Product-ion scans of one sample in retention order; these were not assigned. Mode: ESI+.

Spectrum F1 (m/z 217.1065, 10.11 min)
[101.2403 9]
[135.0996 30]
[174.1288 100]
[191.6562 4]

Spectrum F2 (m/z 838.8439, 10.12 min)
[158.9675 11]
[173.0815 15]
[174.9492 11]
[184.0705 11]
[207.9973 16]
[226.9547 34]
[255.1717 12]
[265.9687 12]
[270.9807 11]
[294.9412 32]
[299.1096 18]
[300.8952 11]
[342.3289 11]
[362.9299 100]
[363.9356 11]
[370.8593 16]
[424.7737 16]
[430.8371 16]
[430.9175 51]
[431.9212 16]
[472.8987 13]
[495.4412 13]
[498.8978 16]
[525.1962 11]
[550.7864 12]
[566.8882 18]
[567.2031 11]
[591.7983 15]
[602.8102 13]
[641.7631 11]
[690.8566 14]
[750.7626 11]
[768.6339 11]
[835.5314 14]
[835.6663 19]
[836.6188 12]

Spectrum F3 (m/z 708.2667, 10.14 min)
[129.9893 11]
[216.9239 8]
[226.9513 24]
[228.9457 11]
[242.9236 10]
[256.9583 10]
[311.1234 11]
[344.9076 9]
[351.2122 8]
[366.8726 9]
[371.1621 16]
[378.9067 8]
[381.3184 9]
[390.8560 10]
[413.1640 9]
[420.2696 11]
[420.8573 8]
[420.8982 10]
[438.1924 9]
[440.1526 10]
[446.7744 8]
[458.8140 8]
[510.5677 9]
[518.8167 9]
[531.5137 8]
[536.3008 11]
[639.8083 10]
[666.2018 9]
[667.2451 100]
[668.2427 44]
[668.5515 9]
[669.2366 49]
[670.2523 12]
[676.4789 10]
[705.5052 8]
[708.2745 18]

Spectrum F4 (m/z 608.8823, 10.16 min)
[158.9654 15]
[200.9545 100]
[201.9521 10]
[219.0719 12]
[226.9500 48]
[227.9560 14]
[240.9147 16]
[243.9390 18]
[251.0556 19]
[262.9232 9]
[265.9689 31]
[268.9435 16]
[270.9776 25]
[271.0594 11]
[283.3084 10]
[291.2420 13]
[294.2078 12]
[310.3235 9]
[316.9744 11]
[336.9316 14]
[360.8819 13]
[363.1388 11]
[363.1880 13]
[392.3093 18]
[399.8904 8]
[429.8668 10]
[443.3526 12]
[454.1494 16]
[495.5652 14]
[514.9030 8]
[557.8430 11]
[573.3435 10]
[576.3878 12]
[605.4322 10]
[606.4181 14]
[607.3435 15]

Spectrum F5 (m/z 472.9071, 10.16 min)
[129.9926 52]
[130.9906 36]
[132.9660 34]
[133.9915 33]
[135.0048 54]
[137.0451 16]
[158.9663 72]
[159.9665 27]
[172.1203 14]
[200.9514 100]
[209.0760 33]
[228.9156 15]
[228.9607 5]
[241.9135 27]
[243.1067 42]
[262.8974 22]
[286.0384 26]
[331.8786 19]
[337.2552 6]
[394.9746 4]
[405.2612 20]
[420.8451 27]
[434.0735 22]
[434.8658 10]
[435.3225 20]
[470.2451 27]
[471.3307 36]
[471.3768 30]

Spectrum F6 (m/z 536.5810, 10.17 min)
[129.9857 9]
[155.0685 10]
[158.9651 10]
[173.0773 9]
[181.0855 11]
[197.9745 14]
[200.9506 9]
[226.9582 14]
[240.9178 9]
[265.9599 17]
[283.2749 9]
[284.2941 7]
[298.9189 8]
[321.1621 11]
[322.8621 9]
[331.1792 9]
[334.8874 11]
[350.1537 4]
[352.8552 8]
[361.1428 11]
[385.2029 6]
[390.8442 8]
[404.2001 7]
[440.8376 5]
[447.3467 8]
[471.3423 8]
[488.8539 12]
[489.3072 11]
[496.3275 8]
[497.2990 8]
[533.3874 10]
[534.7396 6]
[534.8593 7]
[536.5791 100]

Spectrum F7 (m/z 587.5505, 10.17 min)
[158.9653 13]
[163.0319 14]
[205.0495 7]
[226.9491 25]
[245.0687 11]
[255.9385 14]
[270.9742 14]
[272.9204 8]
[275.1244 8]
[276.9496 16]
[293.1300 8]
[322.8835 11]
[324.8355 10]
[325.1656 6]
[364.8740 8]
[366.8993 10]
[369.9017 12]
[371.1046 7]
[378.2622 11]
[385.3240 13]
[414.1760 13]
[422.9094 11]
[428.1190 16]
[436.9060 7]
[437.1889 9]
[470.8322 11]
[511.2424 9]
[513.7881 13]
[554.4355 13]
[565.6069 8]
[569.5565 12]
[581.7325 13]
[582.1118 7]
[585.2756 7]
[585.3574 10]
[587.5520 100]

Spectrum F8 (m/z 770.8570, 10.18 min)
[111.0889 7]
[124.9973 9]
[150.1271 6]
[158.9660 9]
[184.0725 13]
[200.9521 9]
[213.1068 7]
[226.9518 100]
[227.2860 15]
[227.9590 7]
[243.9515 9]
[265.9687 9]
[294.9400 16]
[299.0476 7]
[313.2825 8]
[362.9294 42]
[363.9356 15]
[412.8566 8]
[414.2823 7]
[423.1714 9]
[430.9183 24]
[524.8542 8]
[529.0893 6]
[563.5511 10]
[569.8890 7]
[610.7718 8]
[698.5150 9]
[699.9359 9]
[703.4464 10]
[703.4801 14]
[704.4489 12]
[710.5327 9]
[727.1270 9]
[762.8128 6]
[768.5661 7]
[768.6015 15]

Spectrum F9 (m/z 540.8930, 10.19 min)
[103.0122 17]
[129.9868 16]
[130.0402 5]
[134.9999 39]
[142.9506 20]
[158.9647 49]
[197.9760 18]
[200.9536 100]
[226.9565 13]
[234.1819 12]
[238.2623 15]
[243.0819 20]
[254.2887 10]
[255.2894 11]
[265.9664 23]
[270.9807 13]
[271.3117 6]
[282.2809 15]
[282.3344 14]
[291.1061 15]
[321.1764 10]
[337.9317 11]
[369.2780 15]
[394.8797 9]
[398.8881 13]
[415.3595 10]
[430.8495 17]
[441.3058 17]
[456.8211 13]
[497.3345 13]
[499.3960 6]
[507.7744 16]
[520.6270 13]
[537.5746 19]
[538.5917 37]
[539.3108 13]

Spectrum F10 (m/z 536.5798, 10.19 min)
[113.0610 10]
[129.9861 10]
[135.0002 7]
[176.9714 9]
[197.9810 13]
[200.9493 11]
[205.1179 11]
[220.9789 13]
[221.9682 10]
[226.9537 10]
[249.1859 8]
[254.2823 8]
[265.9686 29]
[270.9840 13]
[277.1749 8]
[282.3277 8]
[284.2975 13]
[285.3084 10]
[287.3121 10]
[308.9122 7]
[330.2455 11]
[331.2154 12]
[338.9019 7]
[352.9337 13]
[365.1554 10]
[368.1393 10]
[393.1651 7]
[398.8762 9]
[401.1928 12]
[419.1769 7]
[472.2757 14]
[480.2281 7]
[492.5491 11]
[521.0085 9]
[534.3393 10]
[536.5778 100]

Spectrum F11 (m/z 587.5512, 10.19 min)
[158.9650 55]
[176.9343 19]
[185.1359 27]
[200.9612 30]
[226.9475 25]
[227.9530 22]
[228.0552 26]
[244.9254 31]
[244.9970 22]
[265.9655 19]
[297.1474 29]
[305.1460 33]
[336.2582 20]
[336.9338 20]
[343.0104 17]
[367.1776 20]
[375.1719 17]
[376.1324 21]
[390.8718 22]
[392.8179 20]
[404.8967 18]
[420.8246 24]
[426.8558 21]
[453.1914 30]
[490.8184 17]
[496.1990 22]
[498.8358 17]
[542.3370 22]
[544.8798 18]
[545.3166 26]
[558.2990 20]
[562.7753 17]
[585.2515 18]
[585.3141 34]
[585.4760 32]
[587.5471 100]

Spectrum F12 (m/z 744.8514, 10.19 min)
[115.0781 30]
[135.0002 23]
[150.1319 26]
[158.9629 23]
[165.1760 25]
[184.0715 100]
[185.0736 20]
[200.9518 70]
[216.9256 23]
[218.9158 21]
[222.9032 22]
[226.9542 71]
[230.9314 24]
[238.0473 19]
[258.1593 26]
[265.9565 31]
[268.9337 19]
[270.9787 58]
[294.9506 20]
[309.3006 22]
[333.9375 19]
[336.9315 81]
[363.9356 30]
[390.8600 19]
[404.9124 53]
[424.1135 25]
[506.8106 29]
[516.8466 19]
[559.4988 21]
[605.5526 20]
[676.6039 21]
[677.4990 27]
[683.5285 21]
[742.5347 19]
[742.7875 23]
[744.8535 25]

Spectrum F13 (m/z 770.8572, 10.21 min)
[129.9994 9]
[146.9834 7]
[158.9602 9]
[184.0749 31]
[207.0435 9]
[226.9539 100]
[227.2594 8]
[294.9410 26]
[313.1381 7]
[339.2904 11]
[354.0899 7]
[358.2779 7]
[362.9321 29]
[364.9386 7]
[393.1612 8]
[393.9034 10]
[425.2209 7]
[430.9165 28]
[456.8168 9]
[473.9033 8]
[497.3345 8]
[498.9298 7]
[503.9919 8]
[557.8336 8]
[584.5103 9]
[586.8366 9]
[595.8965 9]
[628.7664 8]
[636.9020 8]
[703.4563 32]
[704.4653 11]
[711.5206 8]
[719.8948 9]
[767.6851 8]
[768.4959 8]
[768.5914 8]

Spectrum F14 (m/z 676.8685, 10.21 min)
[129.9903 9]
[135.0023 11]
[158.9613 9]
[184.0754 43]
[200.9539 100]
[213.1126 12]
[221.1180 10]
[226.9549 35]
[239.2464 11]
[264.2661 11]
[265.1060 12]
[265.9648 18]
[266.9628 9]
[270.9846 11]
[309.1536 9]
[324.2403 11]
[336.9303 32]
[337.9348 11]
[339.1951 12]
[353.9289 13]
[362.9263 10]
[376.2212 10]
[382.8784 10]
[393.2243 9]
[405.9185 9]
[434.8949 10]
[480.8694 12]
[494.2812 12]
[510.8150 13]
[526.8348 12]
[552.3802 9]
[562.4165 9]
[568.4077 10]
[604.8447 10]
[605.4077 12]
[624.8202 9]

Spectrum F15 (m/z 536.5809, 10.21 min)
[90.9735 13]
[129.9848 20]
[146.1521 11]
[158.9707 16]
[173.0773 10]
[197.9759 27]
[226.9535 8]
[237.0750 7]
[263.2751 10]
[263.9504 9]
[265.9680 24]
[269.0545 9]
[269.3092 10]
[282.0435 7]
[282.2742 8]
[284.2985 19]
[284.8077 7]
[285.9138 6]
[305.1773 12]
[323.1625 10]
[330.2346 12]
[331.1430 8]
[348.1456 9]
[366.9183 10]
[367.1051 10]
[390.8482 8]
[392.9363 7]
[417.2680 8]
[421.3515 8]
[453.2126 12]
[469.3349 7]
[492.5512 9]
[497.2768 7]
[517.8697 13]
[533.3828 9]
[536.5782 100]

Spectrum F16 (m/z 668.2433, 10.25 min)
[175.1308 44]
[197.9699 32]
[200.9465 30]
[226.9522 64]
[228.9637 30]
[244.1691 37]
[256.9647 27]
[270.9771 58]
[294.9429 28]
[336.9410 36]
[341.2288 28]
[362.9237 33]
[396.8952 28]
[397.2640 39]
[398.9000 32]
[404.9225 28]
[431.9283 27]
[461.1958 37]
[462.9198 29]
[466.2486 26]
[469.2918 41]
[498.8980 36]
[512.8998 27]
[532.4788 45]
[533.9069 38]
[535.4703 38]
[536.5728 29]
[539.3008 32]
[563.2711 32]
[573.7677 26]
[576.8431 28]
[601.3013 27]
[633.4211 29]
[634.8895 28]
[666.4484 37]
[668.2404 100]

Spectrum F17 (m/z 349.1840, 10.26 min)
[235.1331 69]
[301.1783 48]
[315.1805 56]
[334.1667 100]
[347.1622 59]

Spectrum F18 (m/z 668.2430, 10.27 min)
[158.9649 100]
[197.0777 29]
[200.9547 30]
[222.1402 44]
[226.9586 50]
[242.9236 30]
[244.9846 37]
[270.9814 34]
[299.0648 29]
[313.0395 25]
[362.9466 30]
[371.6569 41]
[378.9127 32]
[399.2936 31]
[444.8750 26]
[444.9044 40]
[446.9301 29]
[466.2314 35]
[466.8806 27]
[483.9292 39]
[504.8188 34]
[511.8186 28]
[531.9038 34]
[532.4650 29]
[534.4497 27]
[544.4107 34]
[554.8856 29]
[563.3231 28]
[566.9045 25]
[576.8419 28]
[598.4206 30]
[598.9026 25]
[631.8793 27]
[664.4410 27]
[666.6796 26]
[668.2373 37]

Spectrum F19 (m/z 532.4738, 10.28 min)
[123.9381 13]
[129.9880 17]
[158.9688 17]
[182.9462 7]
[200.0672 16]
[200.9465 14]
[226.9516 20]
[227.9590 19]
[231.9397 9]
[253.1095 17]
[259.0234 21]
[280.9016 13]
[294.9456 14]
[298.9203 14]
[308.9192 14]
[329.2552 10]
[330.2491 12]
[330.8895 11]
[366.9107 20]
[370.3305 10]
[378.2776 9]
[381.3184 13]
[403.2085 18]
[447.1826 13]
[447.3004 17]
[468.8478 6]
[520.8223 12]
[523.2823 11]
[523.7787 6]
[529.3732 15]
[530.4681 20]
[532.4706 100]

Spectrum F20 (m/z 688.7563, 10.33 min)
[150.1321 57]
[151.1320 91]
[158.9627 47]
[200.9559 63]
[226.9544 100]
[236.9892 33]
[265.9525 29]
[325.1943 27]
[336.9702 33]
[352.9046 40]
[366.9145 47]
[420.9308 47]
[430.3786 44]
[439.1511 29]
[447.3130 40]
[466.2357 25]
[466.8856 29]
[493.1315 35]
[496.2389 40]
[508.8603 38]
[529.7808 51]
[551.8191 26]
[553.0025 26]
[554.2997 30]
[554.3746 29]
[556.8328 30]
[603.3919 31]
[619.5209 65]
[620.5294 35]
[621.4866 31]
[655.3409 29]
[657.3499 40]
[685.4382 73]
[686.4304 92]

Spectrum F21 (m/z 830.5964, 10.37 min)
[129.9857 18]
[135.1019 25]
[150.1272 100]
[151.1301 39]
[158.9691 18]
[184.0734 72]
[216.9297 20]
[226.9550 58]
[270.9834 49]
[284.9152 17]
[336.9184 22]
[362.9168 21]
[404.9167 18]
[420.0738 18]
[420.8876 25]
[425.9640 16]
[430.9148 22]
[472.9074 16]
[510.2574 16]
[556.8836 17]
[558.4881 16]
[559.8378 16]
[563.3656 17]
[567.1936 19]
[581.8429 19]
[598.8150 19]
[600.8232 21]
[610.8062 19]
[618.2807 18]
[629.1407 16]
[669.7510 20]
[702.8401 18]
[747.4997 18]
[775.5433 20]
[783.4755 22]
[828.6948 20]

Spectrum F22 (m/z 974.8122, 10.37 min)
[173.0930 35]
[226.9533 33]
[242.9268 36]
[297.1714 38]
[352.9001 35]
[362.9395 43]
[382.2906 33]
[465.4024 36]
[466.2271 34]
[497.3789 31]
[498.9009 38]
[499.3827 33]
[566.9000 73]
[570.9680 31]
[606.8923 31]
[634.8799 44]
[647.5488 30]
[654.9385 30]
[702.8777 100]
[704.4620 37]
[704.6457 44]
[757.2657 37]
[770.8464 64]
[771.8540 34]
[792.8229 44]
[809.8820 30]
[822.7611 39]
[839.5493 31]
[840.2356 37]
[892.4286 53]
[895.7730 39]
[909.7174 37]
[913.6534 31]
[930.6721 51]
[941.2541 37]
[964.7971 49]

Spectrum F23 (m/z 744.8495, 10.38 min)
[158.0892 30]
[158.9630 55]
[184.0740 53]
[200.9546 79]
[208.1073 35]
[226.9548 100]
[230.9284 27]
[238.1088 31]
[265.9656 54]
[270.9862 42]
[310.1728 31]
[333.9448 31]
[336.9370 47]
[337.9427 26]
[339.0449 26]
[362.9279 39]
[366.9107 26]
[381.2912 56]
[404.9052 28]
[406.9536 32]
[424.1012 30]
[465.8577 31]
[469.9357 26]
[472.8931 26]
[472.9176 28]
[474.9480 46]
[492.8929 28]
[505.9105 28]
[520.8132 28]
[525.3604 31]
[536.5313 29]
[537.7906 26]
[675.6199 28]
[682.5227 27]
[692.7882 28]
[727.5563 26]

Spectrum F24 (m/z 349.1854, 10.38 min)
[98.9862 22]
[123.0446 33]
[232.0609 31]
[256.2665 21]
[315.1416 23]
[333.1597 22]
[340.1414 16]
[349.1860 100]

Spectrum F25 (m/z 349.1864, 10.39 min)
[168.9755 17]
[174.1209 30]
[205.0980 24]
[298.8824 3]
[333.1125 17]
[347.1808 11]
[349.1865 100]

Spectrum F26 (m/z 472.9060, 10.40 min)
[129.9892 31]
[130.9906 25]
[135.0035 100]
[141.0321 13]
[158.9642 40]
[197.9807 29]
[198.9540 33]
[200.9498 69]
[226.9505 8]
[240.0567 52]
[262.9071 31]
[267.1189 31]
[269.0415 32]
[270.9821 31]
[312.8881 27]
[319.0542 40]
[358.1498 30]
[370.8899 23]
[420.8655 23]
[471.2080 26]
[471.3565 26]

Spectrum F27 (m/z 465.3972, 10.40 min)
[135.0071 60]
[200.9521 61]
[230.0975 13]
[245.0033 73]
[249.1451 19]
[261.1192 43]
[267.1059 75]
[300.8917 75]
[325.1620 100]
[329.1396 42]
[330.2346 69]
[335.2153 57]
[349.2866 13]
[350.1686 78]
[371.1468 40]
[377.2023 38]
[395.2831 57]
[416.8616 55]
[460.3499 19]
[463.3104 52]
[463.8409 51]

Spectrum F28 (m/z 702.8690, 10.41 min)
[107.9668 7]
[123.1219 6]
[128.9486 5]
[158.9647 11]
[165.1607 5]
[184.0717 7]
[210.8958 5]
[226.9533 100]
[227.9620 7]
[228.9607 6]
[255.9353 5]
[261.1095 5]
[261.1578 5]
[265.1125 7]
[272.9138 5]
[284.2907 6]
[289.1400 5]
[294.9420 6]
[296.9622 5]
[304.9861 6]
[320.8662 5]
[339.2936 11]
[340.2919 5]
[362.9310 14]
[364.9615 7]
[370.8362 5]
[430.9192 24]
[434.8876 6]
[458.8651 5]
[502.9113 7]
[515.2959 7]
[516.0642 5]
[531.3165 8]
[561.5060 6]
[643.2159 6]
[699.2832 5]

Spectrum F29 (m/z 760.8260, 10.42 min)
[103.0142 26]
[135.0071 19]
[150.1319 21]
[158.9638 23]
[184.0740 84]
[200.9527 80]
[216.9260 27]
[218.9187 20]
[226.9536 100]
[228.9547 22]
[238.1180 35]
[268.9631 23]
[270.3194 22]
[282.9568 23]
[294.9319 22]
[333.9521 26]
[336.9241 31]
[349.9388 26]
[354.8917 21]
[411.1801 23]
[421.8964 28]
[422.8821 31]
[432.0317 24]
[451.3122 22]
[468.4084 20]
[470.9272 21]
[488.8671 24]
[490.9330 25]
[535.3012 25]
[536.7849 21]
[558.8823 27]
[574.4830 20]
[577.8508 22]
[583.5243 24]
[611.5197 21]
[758.4625 26]

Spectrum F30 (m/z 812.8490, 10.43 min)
[130.0084 16]
[135.0996 19]
[150.1303 68]
[151.1273 20]
[158.9692 19]
[162.9531 17]
[184.0760 100]
[185.0763 19]
[200.9561 18]
[226.9538 68]
[227.9560 19]
[231.0131 20]
[265.9658 15]
[271.9776 20]
[333.9589 16]
[339.1438 16]
[368.9645 16]
[378.9282 20]
[381.2874 18]
[401.9386 19]
[404.9164 28]
[406.9630 26]
[420.8859 17]
[472.8839 22]
[504.8814 16]
[520.7769 18]
[530.3306 16]
[540.9056 19]
[543.8026 25]
[559.7059 24]
[586.7884 15]
[627.6141 23]
[689.4502 17]
[695.7615 15]
[710.7289 15]
[747.5160 15]

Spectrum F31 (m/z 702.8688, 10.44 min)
[90.9811 5]
[129.9903 5]
[158.9671 16]
[160.9699 5]
[161.0129 5]
[184.0729 12]
[226.9535 100]
[227.9600 8]
[228.9578 5]
[244.9659 5]
[294.9440 12]
[339.2867 19]
[340.2956 6]
[346.2284 4]
[362.9288 14]
[363.9774 5]
[364.2682 7]
[390.8560 5]
[398.8563 4]
[430.9124 9]
[439.3805 4]
[457.4977 5]
[465.3981 5]
[480.5596 5]
[498.8922 5]
[498.9336 4]
[514.8217 7]
[524.8770 4]
[534.3715 7]
[545.9767 5]
[563.5262 4]
[594.8573 4]
[598.8254 5]
[660.7833 5]
[692.8091 4]
[699.6147 6]

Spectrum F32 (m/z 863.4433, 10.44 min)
[147.0099 14]
[149.0172 11]
[158.9654 26]
[196.1010 13]
[200.9578 14]
[207.9983 11]
[213.1213 13]
[226.9507 22]
[270.9676 11]
[299.1130 13]
[300.9884 12]
[323.1590 17]
[345.0370 12]
[403.1405 11]
[410.9380 11]
[430.9238 12]
[448.9055 12]
[456.9359 14]
[480.5508 11]
[588.5541 13]
[589.7715 15]
[634.8813 12]
[638.8151 15]
[673.6401 13]
[723.5358 15]
[739.6415 13]
[744.2548 11]
[756.9263 12]
[757.5725 11]
[795.5319 14]
[796.4920 12]
[860.2328 15]
[860.5483 12]
[860.7875 11]
[861.5642 13]
[863.4464 100]

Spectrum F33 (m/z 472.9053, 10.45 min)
[116.0537 29]
[135.0040 78]
[137.0590 24]
[152.0278 28]
[158.9663 32]
[167.0613 23]
[197.0777 26]
[197.9783 28]
[200.9534 100]
[230.9193 42]
[232.9258 37]
[269.9334 16]
[270.9807 28]
[271.9842 26]
[279.0767 24]
[314.8697 17]
[323.6887 26]
[344.8485 28]
[409.9985 4]
[417.3006 35]
[430.2507 24]
[471.2469 19]
[471.3278 23]
[471.3642 32]

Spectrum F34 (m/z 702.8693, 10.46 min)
[106.9600 5]
[158.9661 12]
[181.0855 5]
[184.0760 11]
[200.9662 5]
[223.9652 4]
[224.7671 3]
[226.9529 100]
[227.9565 8]
[256.1614 4]
[270.9807 5]
[277.2544 5]
[277.9408 5]
[294.9412 15]
[298.0195 5]
[339.2933 8]
[359.0770 4]
[362.9294 22]
[363.0212 5]
[363.9382 5]
[365.2657 4]
[409.9139 4]
[430.9377 9]
[439.1511 5]
[498.8980 4]
[501.3014 4]
[522.8454 6]
[563.5309 3]
[564.5661 3]
[570.8776 4]
[592.8010 4]
[631.0391 4]
[638.4600 4]
[638.8472 5]
[671.4414 5]
[700.5258 4]

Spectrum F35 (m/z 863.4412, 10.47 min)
[135.0048 12]
[158.9649 21]
[226.9545 33]
[239.1264 15]
[244.9752 14]
[294.9422 11]
[317.1303 14]
[336.9373 13]
[384.0593 14]
[425.2209 10]
[474.9133 13]
[552.8481 14]
[557.8242 10]
[571.3199 14]
[588.7859 12]
[594.1973 11]
[605.9318 11]
[612.8984 14]
[648.5824 18]
[657.8347 11]
[665.3340 10]
[709.8325 11]
[782.7905 11]
[793.5516 11]
[794.6165 12]
[795.6217 12]
[796.6212 10]
[796.7841 10]
[797.5315 12]
[799.8600 10]
[825.1891 10]
[842.6603 12]
[854.2136 10]
[860.0461 11]
[861.2313 11]
[863.4445 100]

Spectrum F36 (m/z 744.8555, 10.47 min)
[123.0380 40]
[135.0048 52]
[135.1181 42]
[136.1194 51]
[159.9691 46]
[183.0916 47]
[184.0762 88]
[197.9727 36]
[200.9519 56]
[202.9971 56]
[216.9268 35]
[226.9500 100]
[228.9577 36]
[243.9453 41]
[265.9631 76]
[266.9563 38]
[270.9757 67]
[294.9285 42]
[305.9531 39]
[308.8597 38]
[317.1941 37]
[336.9293 93]
[401.9401 53]
[404.9173 60]
[430.9233 40]
[474.9538 48]
[485.3750 41]
[502.2822 35]
[519.8916 35]
[563.8334 44]
[579.9194 41]
[604.5446 40]
[619.8157 38]
[675.2940 35]
[720.2953 37]
[742.5835 37]

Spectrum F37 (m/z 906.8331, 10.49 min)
[158.9692 27]
[200.9493 23]
[216.9287 24]
[226.9530 100]
[227.9590 19]
[294.9456 36]
[305.1682 22]
[336.9364 19]
[362.9311 76]
[363.9318 18]
[420.8981 21]
[430.9150 83]
[431.9153 30]
[432.9241 21]
[465.2350 23]
[472.2454 19]
[498.9050 70]
[499.9076 22]
[503.0095 19]
[527.8266 23]
[546.1581 25]
[566.8885 73]
[568.9155 19]
[628.7714 25]
[634.8795 21]
[660.7986 25]
[672.6538 22]
[674.8287 27]
[702.8685 34]
[705.7503 29]
[706.7605 20]
[730.8130 19]
[752.1755 22]
[770.8629 27]
[835.6729 21]
[836.6800 25]

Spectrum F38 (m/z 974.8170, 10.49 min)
[119.0139 23]
[218.9364 17]
[226.9577 22]
[226.9925 23]
[227.9560 16]
[256.9743 25]
[270.9840 17]
[291.0552 19]
[336.9300 18]
[353.2777 22]
[362.9273 26]
[430.9192 100]
[433.8870 16]
[459.4451 19]
[494.8699 14]
[496.1990 17]
[497.0461 22]
[498.9068 34]
[499.8943 19]
[500.9004 20]
[566.8960 67]
[634.8691 56]
[636.8769 17]
[648.5419 23]
[676.4582 17]
[685.4323 16]
[702.8690 20]
[702.8784 25]
[756.7401 15]
[798.6897 16]
[822.1390 23]
[837.5552 18]
[838.8574 19]
[842.1000 17]
[862.7856 17]
[940.8755 17]

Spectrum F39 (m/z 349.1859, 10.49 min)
[140.9588 10]
[149.1241 8]
[230.0582 11]
[335.1642 7]
[349.1841 100]

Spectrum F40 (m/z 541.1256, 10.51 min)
[132.9917 14]
[135.0060 22]
[150.1319 13]
[151.1334 15]
[158.9700 18]
[173.1244 10]
[189.0230 12]
[189.0887 8]
[197.9708 9]
[200.9525 88]
[201.9565 12]
[202.9971 13]
[209.0846 12]
[226.9534 21]
[228.9547 8]
[254.2889 12]
[270.9828 8]
[271.9842 8]
[279.9751 9]
[282.3170 9]
[283.2648 7]
[295.1268 9]
[298.9134 9]
[299.2060 9]
[300.0638 11]
[300.2879 10]
[311.9348 9]
[315.1098 8]
[327.1568 9]
[384.8358 8]
[407.2147 9]
[458.3281 7]
[494.8079 8]
[538.3445 11]
[538.5790 9]
[541.1261 100]

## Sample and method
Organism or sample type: Homo sapiens
Instrument: maXis
Preparation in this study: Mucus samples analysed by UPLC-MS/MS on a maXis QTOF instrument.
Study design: Mucus samples from cystic fibrosis patients (paired lung and sinus), non-CF sinusitis patients and healthy controls were profiled by LC-MS/MS. The design allows comparing sample site (lung vs sinus) within patients.
This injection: material: sinus mucus
Study: CF sinusitis samples
